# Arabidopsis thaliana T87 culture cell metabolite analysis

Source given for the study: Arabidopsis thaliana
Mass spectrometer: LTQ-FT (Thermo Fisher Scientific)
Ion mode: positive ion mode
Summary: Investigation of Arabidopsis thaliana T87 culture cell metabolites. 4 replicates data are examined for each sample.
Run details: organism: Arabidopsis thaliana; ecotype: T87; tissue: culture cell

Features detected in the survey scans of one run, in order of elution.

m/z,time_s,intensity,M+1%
223.426,49,2.8e2,-
223.428,68,2.0e2,-
953.429,102,2.7e2,-
223.437,229,3.1e2,-
223.438,246,2.9e2,-
223.435,275,1.9e2,-
280.993,306,5.4e4,-
257.977,307,3.9e4,-
213.017,309,2.9e4,-
333.158,316,3.1e4,-
296.971,317,3.1e4,-
257.976,318,4.4e4,-
273.954,319,3.2e4,-
483.906,319,3.2e4,-
241.999,323,4.9e4,-
317.181,325,2.7e4,-
241.999,327,5.2e4,-
288.165,335,1.6e4,-
206.885,337,2.0e4,-
287.159,338,2.5e4,-
274.873,338,1.5e4,-
429.241,338,1.2e4,-
778.643,339,4.9e4,-
206.885,339,2.9e4,-
442.797,339,2.8e4,-
694.682,340,5.4e4,-
862.605,340,3.2e4,-
696.679,340,3.2e4,-
780.641,340,2.7e4,-
274.873,340,2.2e4,-
678.707,340,1.8e4,-
358.835,340,1.8e4,-
526.758,340,4.5e4,-
878.577,340,3.8e4,-
864.601,340,2.7e4,-
948.562,340,2.6e4,-
962.539,340,2.5e4,-
358.835,341,2.6e4,-
528.756,341,2.5e4,-
946.565,341,2.4e4,-
245.115,341,2.2e4,-
288.165,341,1.9e4,-
678.665,341,1.9e4,-
703.668,341,1.5e4,-
1030.529,341,1.4e4,-
796.590,341,8.7e3,-
794.617,342,5.4e4,-
880.575,342,3.5e4,-
745.649,342,2.2e4,-
1046.499,342,2.1e4,-
1032.524,342,1.9e4,-
712.654,343,5.2e4,-
610.720,343,4.7e4,-
628.692,343,4.6e4,-
796.615,343,3.2e4,-
964.537,343,2.8e4,-
612.718,343,2.4e4,-
546.728,343,1.8e4,-
376.807,344,3.4e4,-
444.795,344,1.7e4,-
542.720,344,1.6e4,-
794.591,344,1.1e4,-
768.613,345,2.4e4,-
954.507,345,2.0e4,-
458.762,345,1.7e4,-
854.570,345,1.4e4,-
208.884,345,1.1e4,-
952.511,346,2.3e4,-
684.652,346,2.1e4,-
686.650,347,2.2e4,-
610.631,348,3.1e4,-
676.621,348,1.5e4,-
524.672,349,5.0e4,-
850.489,349,4.4e4,-
680.569,349,2.8e4,-
672.538,349,2.5e4,-
842.458,349,2.5e4,-
848.490,349,1.9e4,-
280.816,349,1.7e4,-
774.560,350,4.3e4,-
598.605,350,3.9e4,-
438.713,350,3.7e4,-
934.449,350,3.7e4,-
764.531,350,3.5e4,-
768.525,350,3.5e4,-
840.460,350,3.0e4,-
852.486,350,3.0e4,-
936.448,350,3.0e4,-
684.564,350,2.8e4,-
514.643,350,2.5e4,-
440.710,350,2.5e4,-
526.670,350,2.3e4,-
354.751,350,2.2e4,-
1008.385,350,1.4e4,-
364.774,350,1.2e4,-
606.636,351,5.3e4,-
694.593,351,4.0e4,-
620.661,351,3.2e4,-
366.778,351,3.2e4,-
450.740,351,5.4e4,-
